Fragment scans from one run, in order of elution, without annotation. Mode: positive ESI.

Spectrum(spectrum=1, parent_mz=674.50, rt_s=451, peakList=[(654.345, 100), (668.358, 81), (652.363, 81), (659.280, 61), (672.345, 61), (653.379, 60), (671.343, 60), (657.284, 58), (670.357, 56), (656.358, 46), (667.408, 45), (289.928, 38), (655.307, 37), (658.370, 37)])

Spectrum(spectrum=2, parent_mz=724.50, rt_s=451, peakList=[(707.407, 100), (709.413, 49), (708.411, 44), (721.377, 40), (685.423, 23), (642.377, 23), (710.418, 22), (705.400, 20), (697.433, 16), (711.424, 16), (706.327, 15), (686.444, 15), (289.925, 14), (683.407, 14)])

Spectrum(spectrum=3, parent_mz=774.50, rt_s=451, peakList=[(765.410, 100), (767.430, 95), (753.403, 57), (768.431, 47), (766.404, 44), (750.424, 21), (751.429, 20), (754.393, 20), (769.438, 18), (727.441, 15), (289.928, 11), (755.406, 10), (728.455, 9), (764.433, 9)])

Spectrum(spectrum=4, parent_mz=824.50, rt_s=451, peakList=[(808.493, 100), (816.467, 97), (289.931, 92), (810.480, 87), (806.483, 80), (809.485, 74), (794.485, 60), (727.451, 58), (820.501, 57), (819.450, 55), (801.461, 51), (818.463, 48), (807.446, 47), (802.414, 45)])

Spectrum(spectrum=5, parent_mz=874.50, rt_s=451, peakList=[(860.489, 100), (861.490, 44), (862.488, 33), (838.501, 27), (864.465, 22), (854.498, 20), (274.093, 18), (855.503, 13), (852.467, 11), (866.482, 10), (865.483, 10), (292.104, 10), (850.457, 9), (840.522, 9)])

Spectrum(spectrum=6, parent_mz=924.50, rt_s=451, peakList=[(909.488, 100), (908.471, 76), (906.503, 74), (922.471, 48), (289.926, 47), (924.492, 45), (920.217, 43), (907.522, 42), (920.474, 41), (904.942, 41), (921.509, 40), (907.465, 36), (908.529, 36), (905.461, 36)])

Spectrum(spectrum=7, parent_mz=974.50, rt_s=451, peakList=[(972.540, 100), (971.560, 69), (972.854, 54), (289.931, 28), (961.535, 21), (953.845, 21), (967.446, 18), (966.543, 17), (951.609, 16), (960.575, 15), (962.523, 14), (963.583, 10), (954.208, 10), (965.596, 9)])

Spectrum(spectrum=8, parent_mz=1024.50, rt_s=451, peakList=[(1003.529, 100), (1005.545, 79), (1006.545, 59), (1019.524, 38), (1007.520, 35), (1001.502, 34), (289.929, 34), (1008.545, 27), (1004.539, 25), (1011.479, 24), (1017.588, 23), (1021.543, 22), (1015.509, 20), (1014.533, 18)])

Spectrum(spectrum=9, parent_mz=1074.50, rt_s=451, peakList=[(289.932, 100), (1057.418, 87), (1057.550, 81), (1072.608, 71), (1058.018, 60), (1063.835, 54), (1058.539, 54), (1058.640, 49), (1064.878, 49), (1053.647, 43), (980.521, 42), (1059.647, 38), (1063.590, 33), (1064.533, 33)])

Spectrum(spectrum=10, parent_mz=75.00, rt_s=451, peakList=[(59.049, 100), (61.036, 29), (69.043, 27), (53.001, 19), (70.063, 16), (60.043, 11), (53.036, 11), (60.080, 11), (73.048, 9), (58.067, 7), (72.081, 6), (55.053, 6), (51.024, 5), (58.030, 5)])

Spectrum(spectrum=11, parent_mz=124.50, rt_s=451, peakList=[(118.086, 100), (58.065, 71), (73.065, 53), (106.065, 44), (59.050, 42), (77.039, 38), (79.055, 34), (59.072, 26), (105.034, 21), (65.038, 20), (91.055, 20), (55.055, 16), (116.052, 16), (72.081, 15)])

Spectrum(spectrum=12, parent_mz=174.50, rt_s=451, peakList=[(105.034, 100), (162.112, 84), (149.023, 63), (135.045, 42), (77.039, 35), (59.050, 31), (163.040, 30), (120.081, 28), (153.124, 28), (133.065, 27), (149.122, 25), (130.082, 23), (117.065, 22), (135.102, 21)])

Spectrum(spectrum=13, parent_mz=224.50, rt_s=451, peakList=[(134.059, 100), (205.158, 37), (149.021, 30), (135.062, 17), (220.179, 14), (159.064, 12), (215.126, 11), (219.169, 11), (85.028, 10), (165.054, 10), (129.067, 9), (91.053, 9), (69.069, 8), (188.067, 8)])

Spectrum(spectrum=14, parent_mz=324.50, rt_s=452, peakList=[(305.153, 100), (303.074, 76), (322.215, 74), (301.146, 69), (304.200, 68), (273.960, 66), (319.123, 65), (317.127, 65), (237.167, 60), (321.136, 60), (133.088, 59), (177.112, 59), (320.178, 57), (235.142, 56)])

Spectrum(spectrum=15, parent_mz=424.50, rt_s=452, peakList=[(415.254, 100), (409.182, 80), (133.085, 37), (411.218, 33), (416.258, 32), (177.111, 21), (89.059, 21), (410.189, 21), (419.757, 13), (418.263, 12), (417.237, 11), (420.261, 10), (221.137, 9), (385.202, 9)])

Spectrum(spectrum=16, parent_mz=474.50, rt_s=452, peakList=[(455.247, 100), (453.209, 82), (472.274, 49), (456.252, 35), (454.214, 19), (133.084, 11), (457.251, 9), (445.118, 8), (341.018, 7), (305.159, 7), (155.067, 6), (89.059, 6), (469.225, 6), (261.134, 5)])

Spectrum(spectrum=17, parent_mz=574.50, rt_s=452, peakList=[(556.355, 100), (561.314, 86), (569.264, 71), (553.230, 50), (562.316, 33), (568.319, 31), (552.318, 29), (471.302, 28), (570.342, 27), (572.355, 27), (555.255, 26), (557.279, 26), (289.927, 25), (553.323, 24)])

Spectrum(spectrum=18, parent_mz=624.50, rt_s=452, peakList=[(612.319, 100), (610.186, 65), (613.310, 60), (622.356, 59), (611.189, 50), (605.343, 48), (355.069, 41), (614.315, 29), (612.181, 29), (601.315, 29), (616.368, 28), (600.363, 23), (586.367, 22), (620.340, 21)])

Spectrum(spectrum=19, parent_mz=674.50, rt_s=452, peakList=[(657.279, 100), (654.328, 100), (668.353, 89), (656.341, 68), (653.386, 63), (670.375, 48), (289.929, 41), (672.340, 38), (666.389, 37), (652.339, 36), (670.315, 36), (659.279, 35), (667.405, 33), (671.325, 33)])

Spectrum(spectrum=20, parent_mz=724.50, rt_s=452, peakList=[(707.415, 100), (709.419, 76), (708.415, 43), (721.389, 42), (722.388, 32), (705.400, 32), (685.443, 27), (710.420, 26), (642.391, 25), (703.318, 25), (706.392, 24), (289.929, 23), (711.418, 21), (713.407, 17)])

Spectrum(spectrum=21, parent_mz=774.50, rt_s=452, peakList=[(767.434, 100), (765.416, 98), (766.415, 52), (768.432, 46), (753.403, 46), (754.401, 29), (727.441, 27), (751.427, 26), (769.414, 22), (743.434, 18), (750.421, 17), (757.443, 15), (756.449, 11), (289.929, 11)])

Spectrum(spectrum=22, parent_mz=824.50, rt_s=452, peakList=[(809.481, 100), (808.489, 81), (794.490, 71), (289.931, 68), (806.463, 52), (810.447, 52), (817.481, 50), (753.445, 49), (820.490, 48), (811.399, 48), (816.478, 47), (819.494, 44), (807.362, 43), (795.487, 43)])

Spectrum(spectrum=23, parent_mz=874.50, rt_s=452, peakList=[(860.486, 100), (838.503, 56), (861.490, 53), (864.470, 25), (274.091, 25), (854.498, 20), (862.488, 20), (855.501, 16), (850.486, 15), (839.513, 13), (852.496, 12), (851.473, 12), (292.104, 11), (289.930, 9)])

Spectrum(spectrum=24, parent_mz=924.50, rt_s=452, peakList=[(908.481, 100), (909.486, 92), (289.929, 65), (920.163, 54), (920.475, 49), (904.466, 49), (910.476, 48), (913.422, 48), (907.527, 46), (921.485, 45), (900.445, 45), (905.450, 45), (909.790, 38), (906.531, 36)])

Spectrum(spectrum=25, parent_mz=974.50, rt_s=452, peakList=[(972.547, 100), (971.549, 55), (972.856, 47), (954.516, 40), (953.851, 33), (961.530, 29), (954.197, 22), (953.520, 19), (950.556, 19), (963.549, 18), (959.534, 18), (289.933, 17), (962.528, 14), (961.170, 14)])

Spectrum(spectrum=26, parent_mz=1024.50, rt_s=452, peakList=[(1005.552, 100), (1003.534, 67), (1004.556, 40), (1002.551, 30), (1006.533, 29), (1020.552, 26), (289.930, 25), (1001.533, 24), (1007.542, 23), (1014.528, 19), (1019.533, 18), (1021.555, 18), (1006.588, 18), (1015.506, 16)])

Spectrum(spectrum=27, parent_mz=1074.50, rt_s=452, peakList=[(289.933, 100), (1067.407, 66), (1065.161, 51), (1052.604, 51), (1063.825, 51), (1067.664, 48), (1055.358, 46), (1069.469, 46), (1064.780, 40), (1060.682, 40), (971.498, 39), (1072.538, 38), (1072.631, 38), (1070.833, 36)])

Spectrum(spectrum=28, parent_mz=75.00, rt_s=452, peakList=[(59.048, 100), (60.046, 16), (61.035, 14), (69.044, 12), (53.002, 11), (60.081, 9), (70.065, 8), (58.065, 7), (52.030, 7), (58.037, 7), (57.058, 7), (55.053, 6), (72.080, 6), (70.047, 6)])

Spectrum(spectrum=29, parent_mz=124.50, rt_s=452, peakList=[(118.086, 100), (77.038, 79), (58.064, 73), (59.049, 59), (106.063, 48), (73.065, 48), (79.052, 42), (65.038, 32), (59.071, 25), (91.053, 25), (105.033, 25), (51.022, 24), (72.080, 22), (121.028, 19)])

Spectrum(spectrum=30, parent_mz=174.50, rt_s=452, peakList=[(105.033, 100), (149.020, 87), (162.110, 67), (73.063, 63), (77.037, 56), (135.042, 37), (59.047, 37), (91.054, 37), (120.080, 34), (157.087, 34), (163.038, 33), (107.049, 31), (151.097, 27), (171.101, 27)])

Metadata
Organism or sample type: Homo sapiens
Mass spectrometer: TripleTOF 5600+
Method: SWATH positive mode
Material: serum
Clinical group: NASH with hepatocellular carcinoma
Study: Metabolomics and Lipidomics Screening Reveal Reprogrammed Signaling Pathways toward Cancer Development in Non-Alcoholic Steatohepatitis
